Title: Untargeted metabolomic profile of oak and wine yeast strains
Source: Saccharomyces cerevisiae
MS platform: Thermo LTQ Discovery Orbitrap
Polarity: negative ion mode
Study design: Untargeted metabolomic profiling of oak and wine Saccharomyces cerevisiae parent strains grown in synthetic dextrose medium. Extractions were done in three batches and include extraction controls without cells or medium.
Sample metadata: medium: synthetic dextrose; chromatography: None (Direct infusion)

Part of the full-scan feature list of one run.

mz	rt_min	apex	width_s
164.088	0.04	5.8e4	5
656.584	0.05	2.6e5	1
164.140	0.05	6.9e4	4
656.483	0.06	3.6e5	3
656.698	0.06	1.0e5	3
72.954	0.06	5.7e4	4
96.960	0.07	1.3e6	2
655.829	0.07	2.1e5	4
72.877	0.07	7.8e4	1
72.875	0.07	6.8e4	5
163.995	0.07	4.9e4	8
72.914	0.08	8.3e4	3
338.988	0.08	6.0e4	2
164.068	0.08	5.6e4	3
306.076	0.08	5.4e4	13
656.189	0.09	3.9e5	2
326.561	0.09	2.2e5	10
314.864	0.09	5.5e4	3
656.389	0.10	2.7e5	4
656.456	0.10	2.7e5	3
656.585	0.10	2.1e5	2
656.810	0.10	1.3e5	1
174.089	0.10	7.9e4	6
164.112	0.10	6.2e4	3
72.947	0.10	6.0e4	4
369.039	0.10	5.1e4	3
299.259	0.10	5.1e4	11
259.022	0.10	4.9e4	3
168.991	0.10	3.9e4	2
96.960	0.10	8.5e6	2
656.331	0.10	3.8e5	7
59.014	0.10	1.0e5	3
164.120	0.10	7.2e4	2
656.948	0.10	6.7e4	3
72.924	0.10	5.8e4	19
72.952	0.10	4.6e4	4
656.435	0.11	3.6e5	4
311.168	0.11	1.2e5	10
98.965	0.11	6.1e4	9
164.075	0.11	5.7e4	4
330.850	0.12	2.9e5	6
199.170	0.12	8.4e4	7
72.883	0.12	8.3e4	3
163.953	0.12	7.7e4	2
234.883	0.12	6.9e4	10
171.139	0.12	6.9e4	7
72.864	0.12	5.2e4	2
96.960	0.13	9.0e6	5
194.928	0.13	2.0e6	7
79.958	0.13	9.4e5	8
227.202	0.13	8.0e5	9
98.956	0.13	4.1e5	9
216.909	0.13	3.6e5	8
656.084	0.13	2.8e5	3
655.575	0.13	2.4e5	2
196.923	0.13	1.4e5	8
655.511	0.13	1.3e5	4
59.014	0.13	1.2e5	2
78.959	0.13	1.1e5	12
253.217	0.13	8.9e4	6
163.978	0.13	8.6e4	6
271.228	0.13	7.7e4	8
102.056	0.13	7.3e4	12
97.960	0.13	6.0e4	9
72.870	0.13	5.4e4	2
163.941	0.13	5.2e4	3
332.847	0.13	4.9e4	4
143.108	0.13	3.4e4	5
72.860	0.13	3.3e4	2
655.861	0.14	4.7e5	3
655.823	0.14	4.3e5	2
656.056	0.14	2.7e5	10
655.735	0.14	2.4e5	3
91.040	0.14	1.7e5	9
119.035	0.14	1.2e5	14
352.833	0.14	1.2e5	8
163.964	0.14	9.6e4	4
163.972	0.14	9.6e4	3
655.605	0.14	9.3e4	4
163.957	0.14	7.0e4	3
195.734	0.14	6.5e4	6
164.016	0.14	6.3e4	7
72.868	0.14	5.8e4	3
72.882	0.14	5.8e4	6
72.875	0.14	5.4e4	4
72.872	0.14	5.4e4	4
215.033	0.14	5.3e4	3
163.934	0.14	5.3e4	3
72.866	0.14	4.8e4	4
421.226	0.14	4.4e4	8
428.819	0.14	4.4e4	5
72.862	0.14	3.8e4	3
656.000	0.14	3.7e5	2
656.030	0.14	3.5e5	2
163.967	0.14	6.8e4	3
72.891	0.14	6.6e4	3
163.975	0.14	5.1e4	4
72.877	0.14	4.7e4	5
81.953	0.14	3.8e4	8
163.961	0.14	3.5e4	7
656.169	0.15	3.5e5	2
466.773	0.15	1.0e5	6
164.052	0.15	8.7e4	5
72.918	0.15	6.3e4	9
656.303	0.16	4.2e5	10
655.798	0.16	1.8e5	3
281.248	0.16	1.5e5	10
325.184	0.16	8.8e4	9
72.922	0.16	6.5e4	12
72.926	0.16	6.4e4	2
786.040	0.16	4.7e4	8
196.932	0.16	4.2e4	7
83.014	0.16	3.3e4	4
339.199	0.16	2.9e4	5
488.755	0.17	4.4e4	8
656.261	0.18	4.3e5	6
656.069	0.18	2.5e5	2
232.883	0.18	1.9e6	9
255.233	0.18	8.9e5	9
368.807	0.18	3.4e5	9
656.020	0.18	2.5e5	3
164.077	0.18	9.8e4	2
370.804	0.18	7.8e4	7
87.009	0.18	6.8e4	16
297.153	0.18	5.4e4	8
404.043	0.18	2.7e4	3
283.264	0.19	9.1e5	6
326.567	0.19	1.5e5	3
234.878	0.19	1.1e5	8
504.729	0.19	9.1e4	7
216.919	0.19	5.7e4	13
234.887	0.19	4.6e4	4
87.338	0.19	3.7e4	13
233.883	0.19	3.2e4	7
656.401	0.20	2.9e5	2
164.098	0.20	1.0e5	6
72.947	0.20	8.7e4	2
164.114	0.20	8.3e4	4
72.933	0.20	7.3e4	8
72.937	0.20	6.7e4	7
265.148	0.20	3.6e4	9
96.960	0.21	6.2e6	2
194.937	0.21	5.2e5	7
89.025	0.21	3.8e5	15
656.378	0.21	3.2e5	7
450.902	0.21	1.5e5	6
164.093	0.21	8.1e4	7
72.946	0.21	6.7e4	6
72.969	0.21	5.6e4	5
679.494	0.21	5.4e4	5
164.173	0.21	4.4e4	2
280.985	0.21	4.0e4	7
296.968	0.21	2.3e4	4
277.023	0.22	5.3e5	5
277.033	0.22	3.6e5	7
113.025	0.22	3.3e5	9
656.319	0.22	2.9e5	3
495.042	0.22	1.6e5	11
656.812	0.22	1.4e5	3
59.014	0.22	1.3e5	12
270.839	0.22	1.3e5	7
164.140	0.22	1.0e5	6
164.153	0.22	9.1e4	5
72.958	0.22	7.1e4	3
164.165	0.22	6.3e4	4
72.941	0.22	5.7e4	6
164.110	0.22	5.5e4	4
72.962	0.22	4.2e4	6
232.902	0.22	4.2e4	11
419.486	0.22	4.1e4	3
72.974	0.22	3.8e4	5
96.960	0.22	5.8e6	3
146.046	0.22	3.5e5	6
145.062	0.22	3.1e5	15
232.893	0.22	3.1e5	8
71.014	0.22	2.1e5	15
314.979	0.22	1.8e5	13
134.916	0.22	1.5e5	11
656.853	0.22	1.4e5	2
206.937	0.22	1.2e5	7
85.030	0.22	1.1e5	6
224.948	0.22	1.0e5	8
254.958	0.22	7.8e4	6
164.158	0.22	5.8e4	8
259.022	0.22	5.4e4	7
72.953	0.22	5.4e4	4
657.233	0.22	4.5e4	3
72.991	0.22	2.6e4	4
656.414	0.23	2.9e5	2
164.118	0.23	8.5e4	5
164.130	0.23	8.2e4	8
72.939	0.23	7.2e4	7
164.170	0.23	7.1e4	5
72.950	0.23	6.0e4	8
72.944	0.23	4.8e4	10
72.952	0.23	4.4e4	4
164.204	0.23	4.3e4	2
164.224	0.23	3.3e4	2
72.980	0.23	2.5e4	2
656.500	0.24	2.9e5	5
